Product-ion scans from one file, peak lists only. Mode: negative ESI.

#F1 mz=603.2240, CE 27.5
#m/z (Th),abundance
71.0124,1
89.0228,1
93.0330,1
121.0281,4
181.0652,2
194.0728,2
195.0812,3
207.0808,1
209.0601,2
210.0682,3
212.0841,2
223.0761,1
242.0590,1
244.0740,1
299.1077,6
317.1172,3
405.1500,5
423.1606,100
424.1632,5
445.1421,1
460.1005,2
461.1082,1
479.1190,2
492.0864,1
521.1277,11
522.1358,1

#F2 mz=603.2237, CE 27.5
#m/z (Th),abundance
59.0124,60
69.0486,3
71.0123,43
72.9914,3
77.9883,3
85.0282,3
89.0229,71
101.0229,11
113.0231,12
119.0338,9
121.0283,13
143.0336,6
161.0443,4
179.0555,13
209.0600,4
210.0681,7
225.0554,4
226.0644,7
272.0757,3
273.7316,3
293.1821,3
382.2204,3
423.1606,100

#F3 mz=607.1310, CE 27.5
#m/z (Th),abundance
59.0123,11
71.0124,12
72.9917,2
75.0073,5
85.0281,24
86.0234,2
87.0073,4
89.0230,2
95.0123,6
96.9587,3
99.0073,7
103.0021,4
104.9639,2
113.0231,49
117.0177,3
128.0340,4
151.0031,4
175.0242,15
239.0357,2
240.0433,4
249.0549,3
268.0379,94
268.0668,5
269.0457,100
311.0570,4
431.0987,47
445.0773,4
607.1306,26

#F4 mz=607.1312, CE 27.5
#m/z (Th),abundance
59.0124,10
63.0225,2
71.0124,8
72.9916,2
75.0073,17
85.0280,9
89.0230,6
99.0073,14
101.0230,5
107.0125,2
113.0230,15
117.0332,5
119.0336,3
129.0181,6
139.0026,2
157.0133,3
159.0441,2
179.0553,3
221.0663,5
225.0551,2
268.0377,9
269.0456,100
270.0491,2
279.0732,2
311.0562,9
337.0775,3
383.0774,23
427.0675,2

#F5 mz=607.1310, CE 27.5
#m/z (Th),abundance
59.0125,3
63.0225,2
71.0124,2
72.9916,2
73.0281,1
75.0072,2
85.0280,4
87.0074,2
89.0229,2
99.0074,2
101.0233,1
107.0125,2
113.0231,6
117.0332,4
129.0181,7
149.0231,1
159.0448,1
161.0232,1
179.0553,2
225.0557,1
268.0379,3
269.0457,100
270.0489,2
337.0767,3
365.0650,1
607.1301,3

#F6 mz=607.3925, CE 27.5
#m/z (Th),abundance
60.0387,4
71.0488,5
105.8962,4
130.0325,4
146.0811,49
217.1183,12
277.1228,100
310.3102,5
311.2934,5
440.4978,5
607.3960,14

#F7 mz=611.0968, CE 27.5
#m/z (Th),abundance
53.9197,57
64.9631,65
84.0035,58
96.9590,81
101.1191,71
175.1351,77
201.1817,88
545.8030,89
564.4106,100

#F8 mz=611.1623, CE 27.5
#m/z (Th),abundance
81.0331,12
83.0124,12
95.0488,6
97.0282,10
99.0438,7
121.0281,6
123.0439,29
125.0232,34
137.0234,10
151.0392,6
167.0340,54
179.0339,14
197.0449,14
209.0450,100
221.0454,6
239.0559,74
269.0669,35
311.0775,6
329.0891,18
341.0902,6
359.0986,6
371.0773,36
401.0880,26
431.0981,7
449.1316,6
473.1086,6
491.1198,18
611.1620,11

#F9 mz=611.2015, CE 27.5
#m/z (Th),abundance
79.9559,2
96.9355,1
96.9587,100
96.9854,1
99.0438,1

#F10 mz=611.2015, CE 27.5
#m/z (Th),abundance
57.0332,1
59.0124,1
79.9559,2
96.9587,100
96.9834,1
99.0437,1
101.0232,1
513.2353,1

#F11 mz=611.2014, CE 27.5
#m/z (Th),abundance
57.0331,2
59.0124,2
79.9559,2
96.9587,100
96.9834,1
99.0439,2
101.0231,1

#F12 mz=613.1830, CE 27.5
#m/z (Th),abundance
58.0284,1
70.0284,2
96.0077,10
106.0410,2
107.0125,2
114.0183,4
133.0283,12
149.0233,2
151.0026,6
175.0392,4
199.0394,3
201.0183,1
212.1076,6
217.0504,1
224.1075,1
241.0513,1
285.0406,100
286.0442,3
309.1247,2
327.1353,24

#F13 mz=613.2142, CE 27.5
#m/z (Th),abundance
57.0332,19
59.0124,26
71.0124,12
73.0281,13
81.0331,2
83.0124,4
85.0279,2
89.0230,7
99.0438,6
101.0231,13
109.9996,24
113.0232,4
119.0335,3
123.0437,2
124.0150,2
124.9874,2
125.0232,2
125.9947,5
153.9897,11
161.0444,2
217.1229,3
245.1180,3
289.1083,4
467.1931,2
469.1719,18
511.1822,21
551.2137,7
613.2144,100

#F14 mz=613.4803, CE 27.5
#m/z (Th),abundance
61.9869,100

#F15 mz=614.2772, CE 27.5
#m/z (Th),abundance
79.9559,2
96.9209,1
96.9346,1
96.9587,100

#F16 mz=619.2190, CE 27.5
#m/z (Th),abundance
121.0282,10
136.0154,5
197.0600,1
211.0758,2
225.0560,3
226.0633,13
227.0703,2
258.0536,2
315.1024,1
332.1054,1
333.1137,8
439.1551,100
440.1593,5
461.1366,1
477.1028,2
537.1230,2
559.1058,1

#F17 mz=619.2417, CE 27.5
#m/z (Th),abundance
60.0543,2
96.9582,3
106.0648,6
122.0600,15
128.0345,5
134.0600,42
152.0706,98
225.0667,3
239.0814,4
247.8425,3
253.0981,16
254.1062,44
255.1137,8
303.9526,3
320.3973,3
389.1748,9
419.1855,51
420.1905,4
463.1767,27
464.1785,4
575.2554,17
619.2415,100

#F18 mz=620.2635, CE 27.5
#m/z (Th),abundance
72.0077,3
125.0341,3
127.0501,3
128.0341,11
150.0162,16
152.0320,2
153.0662,3
160.0062,3
166.0477,3
167.0429,11
168.0140,3
168.0276,4
175.0481,3
179.0443,3
181.0587,21
193.0585,3
199.0157,3
207.0386,10
219.0389,3
221.0545,11
238.0810,16
250.0823,7
253.0272,4
276.0574,3
294.0712,14
310.0464,2
328.0587,100
620.2604,27

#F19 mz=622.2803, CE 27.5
#m/z (Th),abundance
58.0285,7
74.0233,16
86.0235,6
87.0549,3
96.9589,8
99.0548,19
101.0709,3
112.0391,3
127.0503,4
128.0341,39
135.0554,4
141.0658,4
143.0451,54
145.0613,3
146.0450,4
153.0662,4
160.0064,15
166.0981,3
167.0458,5
177.0337,6
179.0457,14
192.0782,3
210.0878,12
254.0781,17
272.0891,34
288.0659,9
306.0767,100
622.2805,4

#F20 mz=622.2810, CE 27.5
#m/z (Th),abundance
58.0284,5
74.0233,14
86.0233,6
87.0551,3
99.0550,16
101.0709,2
128.0340,38
135.0553,5
141.0658,4
143.0451,54
145.0604,2
146.0447,5
154.0322,4
160.0062,13
167.0448,5
177.0332,4
179.0455,11
182.0277,7
184.0427,3
185.0566,3
197.0567,3
210.0880,10
254.0779,14
272.0887,29
288.0653,9
306.0767,100
439.1564,3
622.2801,3

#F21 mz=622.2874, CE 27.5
#m/z (Th),abundance
57.0332,11
59.0124,5
71.0124,2
73.0281,2
89.0230,2
99.0437,2
101.0230,6
113.0231,1
125.0231,1
135.0440,4
147.0316,3
162.0550,100
162.1079,1
298.1813,5
460.2346,1
478.2448,23
520.2554,16
560.2869,4
622.2874,20

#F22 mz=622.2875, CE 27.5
#m/z (Th),abundance
57.0332,10
59.0124,5
71.0124,2
73.0281,2
89.0229,1
99.0437,2
101.0231,5
113.0231,1
135.0440,3
147.0316,2
162.0550,100
162.1064,1
298.1812,6
478.2448,23
520.2554,17
560.2863,4
622.2875,19

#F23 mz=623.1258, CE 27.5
#m/z (Th),abundance
59.0124,2
71.0124,1
75.0073,4
85.0280,2
89.0229,1
99.0074,3
101.0229,1
107.0125,2
113.0230,3
129.0180,1
133.0282,9
149.0231,1
151.0025,5
175.0389,3
199.0393,3
217.0497,1
221.0665,1
241.0497,1
255.0296,1
284.0326,2
285.0405,100
286.0440,2
337.0777,1
623.1257,11

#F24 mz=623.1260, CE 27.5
#m/z (Th),abundance
59.0125,2
71.0124,1
75.0073,3
85.0281,1
99.0074,4
101.0229,1
107.0125,2
113.0230,2
129.0181,1
133.0283,9
149.0235,2
151.0025,5
175.0394,3
199.0392,2
217.0500,2
221.0665,1
241.0505,1
255.0293,1
284.0325,2
285.0406,100
286.0442,1
337.0771,1
623.1257,11

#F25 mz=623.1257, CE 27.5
#m/z (Th),abundance
57.0331,2
59.0124,7
71.0124,3
75.0073,3
85.0279,5
89.0230,4
99.0074,4
101.0232,3
113.0232,5
123.0441,7
133.0286,4
151.0026,3
162.0550,16
163.0585,2
165.0548,3
175.0392,3
271.0991,2
284.0327,11
285.0406,100
297.0382,3
327.0507,5
399.0721,30
443.0594,2
449.8920,2
478.2443,4
479.2471,3
520.2553,3
623.1213,8

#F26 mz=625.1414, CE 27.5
#m/z (Th),abundance
57.0330,1
59.0124,5
63.0225,1
71.0124,5
72.9915,1
75.0073,2
85.0281,11
87.0072,1
89.0229,1
95.0125,3
99.0074,4
103.0023,2
107.0124,1
113.0231,22
117.0178,1
117.0333,3
149.0232,1
159.0439,1
175.0239,11
225.0553,2
269.0457,100
270.0487,3
445.0781,21

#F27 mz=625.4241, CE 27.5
#m/z (Th),abundance
59.0125,9
71.0123,1
104.9658,1
104.9724,1
203.1802,3
257.2275,18
301.2176,100
302.2211,2
625.4246,72

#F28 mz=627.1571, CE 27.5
#m/z (Th),abundance
81.0331,15
83.0124,11
88.0387,9
95.0485,8
97.0280,10
109.0284,9
123.0436,30
125.0230,44
133.0281,25
137.0231,11
151.0387,8
167.0337,53
177.0186,9
179.0338,16
197.0447,16
209.0450,100
235.0264,8
239.0335,7
239.0559,74
269.0670,31
277.0363,21
307.0455,12
329.0876,15
387.0725,70
417.0822,30
489.1033,8
507.1151,26
627.1587,9

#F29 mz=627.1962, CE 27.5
#m/z (Th),abundance
59.0124,1
79.9560,2
96.9354,1
96.9587,100
96.9856,1
99.0437,1

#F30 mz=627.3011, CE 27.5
#m/z (Th),abundance
59.0124,100
62.0002,1
63.0671,1
141.0158,72
217.0019,1
249.1865,3
270.8880,1
275.0598,3
306.6686,1
331.1870,2
388.9310,2
507.2468,4
541.9377,1

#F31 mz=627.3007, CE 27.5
#m/z (Th),abundance
59.0124,100
141.0158,72
171.9453,1
249.1864,2
275.0616,5
331.1833,1
363.1656,1
473.2910,1
507.2444,4
567.2619,1

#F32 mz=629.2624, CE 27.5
#m/z (Th),abundance
94.0651,6
96.9586,4
106.0647,4
107.0363,4
120.0806,47
122.0600,68
132.0444,7
134.0600,7
152.0706,76
223.0873,10
225.1036,8
233.9293,4
237.1024,6
238.1112,14
239.1196,15
253.1347,49
265.1361,9
267.1151,7
287.1429,4
297.1255,25
298.1305,5
390.1820,4
418.2147,8
462.2036,81
462.2634,7
463.2107,9
585.2726,100
586.2755,5

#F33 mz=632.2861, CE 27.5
#m/z (Th),abundance
58.0285,5
74.0233,10
86.0232,4
87.0549,2
90.0006,1
96.9587,15
99.0550,10
118.9407,2
127.0501,2
128.0341,25
135.0550,2
141.0655,2
143.0451,38
146.0446,3
153.0656,3
160.0063,11
166.0974,2
167.0455,3
167.0816,2
177.0333,4
179.0458,6
185.0564,2
210.0878,9
254.0782,8
272.0895,15
288.0659,5
306.0767,100
307.0799,1

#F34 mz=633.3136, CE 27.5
#m/z (Th),abundance
59.0124,45
71.0124,43
73.0281,12
83.0124,12
85.0279,12
87.0073,55
89.0230,43
95.0125,3
101.0231,24
113.0231,33
119.0337,12
125.0234,3
129.0182,3
131.0325,3
141.0183,3
143.0337,9
161.0444,15
179.0551,14
187.9720,2
245.1915,7
249.1860,100
253.1339,3
263.2021,12
273.1859,3
291.1976,19
323.0985,35
341.1090,82
573.2917,19

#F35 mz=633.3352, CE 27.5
#m/z (Th),abundance
70.0283,6
71.0488,7
75.9557,4
130.0320,6
146.0811,51
217.1194,14
223.0241,5
277.1229,100
308.9267,5
336.2552,8
337.2367,20
396.2579,16
498.8627,4
597.3541,11
633.3359,17

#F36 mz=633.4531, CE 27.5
#m/z (Th),abundance
277.2174,100
278.2207,2

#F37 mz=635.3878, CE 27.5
#m/z (Th),abundance
59.0125,29
59.9455,24
152.9951,73
171.1015,100
177.9978,36
399.1421,87
573.0751,32

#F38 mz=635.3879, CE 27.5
#m/z (Th),abundance
50.1207,32
51.9972,35
59.0125,100
61.9869,80
71.8075,31
91.7328,59
130.2326,50

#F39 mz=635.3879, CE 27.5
#m/z (Th),abundance
59.0124,85
63.9553,81
165.2088,84
272.0844,83
446.4425,100
464.9986,94
531.5937,95

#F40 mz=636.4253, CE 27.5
#m/z (Th),abundance
78.9576,8
140.0108,4
155.1430,3
183.1382,2
196.0368,2
201.1490,100
201.2245,1
202.1519,1
255.2330,34
256.2357,1
452.2809,3
636.4254,23

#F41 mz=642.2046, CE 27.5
#m/z (Th),abundance
57.0332,19
59.0124,1
61.9869,52
96.9587,2
99.0438,22
101.0232,6
121.0283,23
122.0360,10
125.0232,18
239.2650,1
258.0896,9
261.9879,1
272.1064,7
273.1133,100
274.1168,3
417.1559,9
433.0177,1
435.1665,5
468.3682,1
579.2101,4

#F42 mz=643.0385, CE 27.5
#m/z (Th),abundance
59.0124,100
66.9706,1
132.9808,1
134.9695,3
136.9395,2
157.0345,3
159.0134,7
174.9916,20
176.9806,9
178.9496,2
201.0248,69
202.0274,2
217.0026,97
218.0068,3
269.0561,1
276.9832,4
282.0606,2
290.3590,2
343.0365,15
359.0151,67
501.0269,6
516.4062,2
527.0278,4

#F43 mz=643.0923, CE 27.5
#m/z (Th),abundance
59.0123,2
71.0124,4
85.0281,4
99.0074,1
107.0123,2
113.0230,4
117.0333,4
149.0231,4
151.0025,5
159.0441,1
225.0554,2
268.0378,14
269.0456,100
270.0493,2
281.0461,1
282.0525,1
283.0617,3
291.0276,9
309.0388,1
311.0567,4
323.0545,1
467.0594,29
468.0627,1
643.0922,42

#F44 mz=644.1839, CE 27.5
#m/z (Th),abundance
59.0123,3
61.9869,1
71.0126,4
73.0279,2
81.0333,11
85.0281,2
87.0072,1
89.0233,1
93.0331,3
96.9587,1
101.0229,2
106.0411,2
109.0281,2
113.0232,2
122.0359,1
123.0439,54
131.0336,1
138.0310,1
229.0867,88
230.0904,3
255.0671,1
273.0764,1
422.1361,1
581.1880,100
582.1912,3

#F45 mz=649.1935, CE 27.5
#m/z (Th),abundance
107.0126,8
107.0489,8
108.0204,9
109.0283,4
121.0282,15
123.0075,8
123.0440,6
124.0154,24
125.0231,4
151.0026,5
169.0135,11
197.0601,7
212.0474,3
213.0554,3
214.0631,15
215.0704,9
228.0792,5
246.0538,6
260.0697,3
313.0564,10
320.1057,8
331.0681,4
335.1291,22
425.1404,23
443.1505,30
469.1310,3
487.1404,100
649.1939,30

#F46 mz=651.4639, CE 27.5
#m/z (Th),abundance
59.0124,2
61.9869,1
299.2016,100
300.2046,2
649.2509,1

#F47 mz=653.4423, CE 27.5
#m/z (Th),abundance
108.9840,4
114.0333,4
216.7606,4
615.7629,5
653.4419,100

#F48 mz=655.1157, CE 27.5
#m/z (Th),abundance
59.0124,2
71.0123,2
72.9917,2
85.0281,2
107.0123,2
113.0231,4
133.0282,6
149.0231,1
151.0026,5
175.0388,3
193.0345,5
199.0395,2
217.0499,2
241.0500,1
284.0327,1
285.0406,100
286.0434,3
461.0729,36
462.0768,1
479.0800,2

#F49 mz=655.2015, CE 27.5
#m/z (Th),abundance
81.0331,13
83.0488,56
85.0281,4
93.0331,13
106.0410,5
107.0490,4
113.0231,12
125.0596,89
147.0419,3
169.0497,69
173.0600,4
187.0758,25
195.0647,5
202.0242,44
209.0580,3
213.0916,5
217.0478,76
231.1022,9
235.0568,11
253.0847,27
257.0819,19
275.0927,100
276.0963,4
279.0645,4
289.0696,4
297.0745,14
379.1019,11
655.2029,8

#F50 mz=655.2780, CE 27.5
#m/z (Th),abundance
58.0284,9
70.0284,13
96.0077,54
106.0411,10
106.0650,2
108.0204,1
114.0183,23
118.0648,2
212.1076,31
224.1078,9
238.1241,2
267.1135,2
268.0986,1
309.1247,11
327.1352,100
328.1383,3

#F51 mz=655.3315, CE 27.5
#m/z (Th),abundance
59.0124,100
71.0125,2
89.0231,1
97.0646,4
116.9712,1
123.0803,2
125.0959,32
141.0158,70
187.0968,26
249.1861,5
253.0934,1
275.0607,2
277.2179,2
359.2205,2
405.1774,1
423.1863,5
473.2975,1
535.2735,2
627.6454,1

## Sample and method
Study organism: Marchantia polymorpha
Mass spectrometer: Q Exactive
Title: Reference metabolome of Marchantia polymorpha, several tissues, redundant spectra removed
